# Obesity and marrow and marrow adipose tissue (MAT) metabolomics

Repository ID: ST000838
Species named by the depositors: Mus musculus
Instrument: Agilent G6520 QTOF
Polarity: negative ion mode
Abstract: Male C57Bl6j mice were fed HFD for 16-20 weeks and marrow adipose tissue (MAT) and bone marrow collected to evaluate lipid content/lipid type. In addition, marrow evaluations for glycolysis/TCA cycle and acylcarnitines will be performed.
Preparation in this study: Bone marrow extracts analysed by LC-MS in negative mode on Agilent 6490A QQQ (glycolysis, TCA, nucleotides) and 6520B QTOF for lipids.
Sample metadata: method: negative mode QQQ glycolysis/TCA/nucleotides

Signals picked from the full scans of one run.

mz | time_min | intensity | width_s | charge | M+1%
348.878 | 15.63 | 1.2e3 | 52 | - | -
330.976 | 15.65 | 9.5e2 | 5 | - | -
532.312 | 15.65 | 9.0e2 | 61 | - | -
195.035 | 15.65 | 7.7e2 | 22 | - | -
311.910 | 15.66 | 1.2e3 | 10 | - | -
421.221 | 15.68 | 9.4e2 | 17 | - | -
486.257 | 15.70 | 1.5e3 | 46 | - | -
341.035 | 15.70 | 1.2e3 | 52 | - | -
304.065 | 15.70 | 1.1e3 | 89 | - | -
505.280 | 15.71 | 1.4e3 | 23 | - | -
132.870 | 15.71 | 1.0e3 | 32 | - | -
214.915 | 15.71 | 8.0e2 | 28 | - | -
330.979 | 15.73 | 9.1e2 | 8 | - | -
474.251 | 15.73 | 9.0e2 | 14 | - | -
155.948 | 15.73 | 8.3e2 | 119 | - | -
458.225 | 15.75 | 1.1e3 | 46 | - | -
310.106 | 15.75 | 1.1e3 | 27 | - | -
504.292 | 15.76 | 1.4e3 | 52 | - | -
270.900 | 15.76 | 1.4e3 | 13 | - | -
485.268 | 15.76 | 9.7e2 | 157 | - | -
440.878 | 15.76 | 8.5e2 | 20 | - | -
211.933 | 15.78 | 1.2e3 | 125 | - | -
663.344 | 15.80 | 1.1e3 | 4 | - | -
445.243 | 15.81 | 1.2e3 | 41 | - | -
727.363 | 15.81 | 1.1e3 | 238 | - | -
259.924 | 15.81 | 9.9e2 | 140 | - | -
514.286 | 15.81 | 9.2e2 | 11 | - | -
501.268 | 15.83 | 2.3e3 | 232 | - | -
338.897 | 15.86 | 1.1e3 | 18 | - | -
440.874 | 15.86 | 1.0e3 | 38 | - | -
314.907 | 15.88 | 1.5e3 | 173 | - | -
389.127 | 15.88 | 1.1e3 | 16 | - | -
248.048 | 15.88 | 1.0e3 | 10 | - | -
527.282 | 15.89 | 1.1e3 | 43 | - | -
665.343 | 15.89 | 8.1e2 | 5 | - | -
661.373 | 15.91 | 1.0e3 | 111 | - | -
397.867 | 15.91 | 8.3e2 | 31 | - | -
209.066 | 15.93 | 8.2e2 | 43 | - | -
504.288 | 15.94 | 1.2e3 | 14 | - | -
310.109 | 15.94 | 1.0e3 | 19 | - | -
474.246 | 15.94 | 9.4e2 | 9 | - | -
338.901 | 15.96 | 7.8e2 | 5 | - | -
637.338 | 15.99 | 1.1e3 | 23 | - | -
317.097 | 16.01 | 1.1e3 | 56 | - | -
180.991 | 16.01 | 1.0e3 | 48 | - | -
418.229 | 16.01 | 9.4e2 | 29 | - | -
212.928 | 16.01 | 9.4e2 | 14 | - | -
664.346 | 16.01 | 9.0e2 | 14 | - | -
367.888 | 16.01 | 8.2e2 | 72 | - | -
530.316 | 16.03 | 1.4e3 | 40 | - | -
447.268 | 16.03 | 1.1e3 | 24 | - | -
416.271 | 16.03 | 9.5e2 | 80 | - | -
544.300 | 16.04 | 7.7e2 | 52 | - | -
499.280 | 16.06 | 1.0e3 | 66 | - | -
434.297 | 16.06 | 1.0e3 | 71 | - | -
311.908 | 16.08 | 1.9e3 | 97 | - | -
331.108 | 16.08 | 1.5e3 | 25 | - | -
474.256 | 16.08 | 9.8e2 | 13 | - | -
260.923 | 16.08 | 7.8e2 | 48 | - | -
219.846 | 16.09 | 1.0e3 | 105 | - | -
664.336 | 16.09 | 8.1e2 | 29 | - | -
352.863 | 16.09 | 7.7e2 | 22 | - | -
326.024 | 16.11 | 1.2e3 | 32 | - | -
272.887 | 16.13 | 9.3e2 | 51 | - | -
475.275 | 16.13 | 8.6e2 | 11 | - | -
579.330 | 16.13 | 8.3e2 | 9 | - | -
404.998 | 16.13 | 8.0e2 | 8 | - | -
519.274 | 16.14 | 9.0e2 | 39 | - | -
367.064 | 16.14 | 8.4e2 | 6 | - | -
390.129 | 16.14 | 8.2e2 | 9 | - | -
250.984 | 16.16 | 1.3e3 | 15 | - | -
270.906 | 16.16 | 1.3e3 | 9 | - | -
119.020 | 16.16 | 1.0e3 | 36 | - | -
356.996 | 16.16 | 8.6e2 | 53 | - | -
372.141 | 16.16 | 7.9e2 | 29 | - | -
352.858 | 16.16 | 7.9e2 | 4 | - | -
543.289 | 16.16 | 7.7e2 | 28 | - | -
325.174 | 16.18 | 1.3e3 | 53 | - | -
663.346 | 16.18 | 1.2e3 | 33 | - | -
458.224 | 16.18 | 8.7e2 | 6 | - | -
419.221 | 16.19 | 9.9e2 | 11 | - | -
546.311 | 16.19 | 8.1e2 | 16 | - | -
255.824 | 16.21 | 1.7e3 | 102 | - | -
338.899 | 16.21 | 1.3e3 | 64 | - | -
248.045 | 16.21 | 1.1e3 | 25 | - | -
464.270 | 16.21 | 8.1e2 | 72 | - | -
330.923 | 16.23 | 1.6e3 | 22 | - | -
462.272 | 16.24 | 1.8e3 | 73 | - | -
212.931 | 16.24 | 1.1e3 | 47 | - | -
491.270 | 16.24 | 1.0e3 | 66 | - | -
475.289 | 16.24 | 8.2e2 | 13 | - | -
284.270 | 16.28 | 1.4e3 | 52 | - | -
294.891 | 16.28 | 1.1e3 | 108 | - | -
474.249 | 16.28 | 1.1e3 | 22 | - | -
291.097 | 16.28 | 8.6e2 | 21 | - | -
421.221 | 16.28 | 7.8e2 | 16 | - | -
471.260 | 16.29 | 1.0e3 | 49 | - | -
119.024 | 16.29 | 7.8e2 | 20 | - | -
176.046 | 16.31 | 1.5e3 | 166 | - | -
579.333 | 16.36 | 7.7e2 | 10 | - | -
270.902 | 16.38 | 1.2e3 | 8 | - | -
132.870 | 16.38 | 1.1e3 | 59 | - | -
119.018 | 16.38 | 9.4e2 | 12 | - | -
477.272 | 16.38 | 7.9e2 | 13 | - | -
396.868 | 16.39 | 1.8e3 | 133 | - | -
504.291 | 16.39 | 1.5e3 | 25 | - | -
331.106 | 16.39 | 1.2e3 | 40 | - | -
389.122 | 16.39 | 9.8e2 | 22 | - | -
235.925 | 16.39 | 7.8e2 | 14 | - | -
257.821 | 16.41 | 1.6e3 | 124 | - | -
673.347 | 16.41 | 1.1e3 | 70 | 1 | 44
209.936 | 16.43 | 2.4e3 | 220 | - | -
289.911 | 16.43 | 2.1e3 | 215 | - | -
290.908 | 16.43 | 1.6e3 | 105 | - | -
257.929 | 16.43 | 1.5e3 | 170 | - | -
442.870 | 16.43 | 9.9e2 | 119 | - | -
435.279 | 16.43 | 9.2e2 | 22 | - | -
112.989 | 16.43 | 8.6e2 | 8 | - | -
238.980 | 16.44 | 2.3e3 | 46 | - | -
490.283 | 16.44 | 1.4e3 | 101 | - | -
531.299 | 16.44 | 1.2e3 | 90 | - | -
365.892 | 16.44 | 1.2e3 | 95 | - | -
297.825 | 16.44 | 1.2e3 | 93 | - | -
330.979 | 16.44 | 8.6e2 | 7 | - | -
661.372 | 16.44 | 8.4e2 | 33 | - | -
330.921 | 16.46 | 1.4e3 | 7 | - | -
502.268 | 16.46 | 1.4e3 | 17 | - | -
317.094 | 16.46 | 1.0e3 | 7 | - | -
313.908 | 16.46 | 1.0e3 | 15 | - | -
332.918 | 16.46 | 9.6e2 | 15 | - | -
346.096 | 16.46 | 8.0e2 | 19 | - | -
275.111 | 16.47 | 1.3e3 | 17 | - | -
527.277 | 16.47 | 1.1e3 | 28 | - | -
288.072 | 16.47 | 9.3e2 | 18 | - | -
445.240 | 16.47 | 8.4e2 | 11 | - | -
299.821 | 16.49 | 9.8e2 | 41 | - | -
130.993 | 16.51 | 1.8e3 | 43 | - | -
472.251 | 16.51 | 1.5e3 | 60 | - | -
253.020 | 16.51 | 1.2e3 | 34 | - | -
446.240 | 16.51 | 1.2e3 | 64 | - | -
516.286 | 16.51 | 9.3e2 | 26 | - | -
514.287 | 16.51 | 9.1e2 | 19 | - | -
352.860 | 16.51 | 8.0e2 | 58 | - | -
250.980 | 16.52 | 1.4e3 | 38 | - | -
341.034 | 16.52 | 9.5e2 | 55 | - | -
276.050 | 16.52 | 9.1e2 | 13 | - | -
449.293 | 16.54 | 1.1e3 | 89 | - | -
447.269 | 16.54 | 1.1e3 | 19 | - | -
440.876 | 16.54 | 9.0e2 | 40 | - | -
221.843 | 16.54 | 8.6e2 | 29 | - | -
530.317 | 16.56 | 1.7e3 | 53 | - | -
418.234 | 16.56 | 1.0e3 | 76 | - | -
637.343 | 16.57 | 1.2e3 | 17 | 1 | 36
663.349 | 16.57 | 1.1e3 | 28 | - | -
605.345 | 16.57 | 8.6e2 | 75 | - | -
514.296 | 16.59 | 8.5e2 | 35 | - | -
223.031 | 16.59 | 8.3e2 | 6 | - | -
288.068 | 16.61 | 8.6e2 | 30 | - | -
270.901 | 16.62 | 1.4e3 | 32 | - | -
673.352 | 16.62 | 9.4e2 | 9 | - | -
360.147 | 16.62 | 7.9e2 | 51 | - | -
289.101 | 16.66 | 1.2e3 | 10 | - | -
326.021 | 16.66 | 9.8e2 | 10 | - | -
401.202 | 16.66 | 8.8e2 | 21 | - | -
270.937 | 16.66 | 7.8e2 | 6 | - | -
248.046 | 16.67 | 9.7e2 | 34 | - | -
136.937 | 16.69 | 1.0e3 | 45 | - | -
419.215 | 16.69 | 1.0e3 | 15 | - | -
527.285 | 16.69 | 9.6e2 | 12 | - | -
532.318 | 16.69 | 8.1e2 | 7 | - | -
486.259 | 16.71 | 1.4e3 | 19 | - | -
195.034 | 16.71 | 8.5e2 | 37 | - | -
315.044 | 16.72 | 2.1e3 | 18 | - | -
421.222 | 16.72 | 1.1e3 | 38 | - | -
314.909 | 16.74 | 1.2e3 | 12 | - | -
528.299 | 16.74 | 8.7e2 | 16 | - | -
513.298 | 16.76 | 2.3e3 | 107 | - | -
370.871 | 16.76 | 1.7e3 | 167 | - | -
297.825 | 16.76 | 1.2e3 | 30 | - | -
329.090 | 16.76 | 1.2e3 | 10 | - | -
446.244 | 16.76 | 1.0e3 | 16 | - | -
543.297 | 16.76 | 8.5e2 | 21 | - | -
435.287 | 16.76 | 8.2e2 | 16 | - | -
390.127 | 16.77 | 9.5e2 | 24 | - | -
317.099 | 16.77 | 9.2e2 | 4 | - | -
251.061 | 16.77 | 9.1e2 | 9 | - | -
637.337 | 16.79 | 1.0e3 | 21 | - | -
474.246 | 16.79 | 8.7e2 | 13 | - | -
337.901 | 16.81 | 1.4e3 | 154 | - | -
259.922 | 16.81 | 1.0e3 | 19 | - | -
205.072 | 16.81 | 1.0e3 | 9 | - | -
288.068 | 16.81 | 9.0e2 | 7 | - | -
260.921 | 16.81 | 8.7e2 | 12 | - | -
335.906 | 16.82 | 1.4e3 | 112 | - | -
293.892 | 16.82 | 1.2e3 | 52 | - | -
276.053 | 16.82 | 1.1e3 | 42 | - | -
447.265 | 16.82 | 1.0e3 | 15 | - | -
527.281 | 16.82 | 8.1e2 | 35 | - | -
499.279 | 16.84 | 1.0e3 | 24 | - | -
471.260 | 16.84 | 8.7e2 | 43 | - | -
